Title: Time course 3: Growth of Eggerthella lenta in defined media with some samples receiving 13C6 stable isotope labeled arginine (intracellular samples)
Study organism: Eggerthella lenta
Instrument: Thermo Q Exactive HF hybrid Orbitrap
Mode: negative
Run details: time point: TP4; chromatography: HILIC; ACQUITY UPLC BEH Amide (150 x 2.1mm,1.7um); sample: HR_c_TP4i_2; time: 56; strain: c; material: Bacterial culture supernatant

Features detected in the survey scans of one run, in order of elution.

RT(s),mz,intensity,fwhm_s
565,271.0816,1.1e5,5
565,160.0822,5.4e4,5
565,93.0459,4.7e4,4
565,155.0594,4.6e4,6
565,137.0356,2.8e4,6
566,177.1180,1.8e5,4
566,399.2418,1.3e5,3
566,404.2586,1.3e5,3
566,174.1016,1.1e5,4
566,276.0981,9.4e4,5
566,360.2533,8.2e4,3
566,183.1127,6.6e4,3
566,451.2135,5.4e4,6
566,215.1013,5.0e4,4
566,156.0779,4.6e4,4
566,334.1941,4.4e4,3
566,115.9230,2.4e4,4
566,325.0550,2.3e4,5
566,638.3632,2.0e4,5
566,93.5722,1.9e4,4
566,75.7938,1.7e4,12
566,74.0245,1.7e4,13
567,179.8011,1.6e5,3
567,579.3743,1.1e5,3
567,719.5214,8.9e4,4
567,242.1205,7.4e4,5
567,533.3687,6.2e4,4
567,90.9878,5.6e4,17
567,381.2385,4.1e4,6
567,422.2522,4.1e4,3
567,219.1099,3.8e4,3
567,137.0964,3.3e4,4
567,89.8148,3.0e4,3
567,119.0728,2.5e4,3
567,69.2760,2.1e4,4
567,278.0984,1.9e4,5
567,69.2769,1.8e4,5
567,104.9059,1.8e4,4
567,130.0510,2.0e5,14
567,247.1122,1.4e5,6
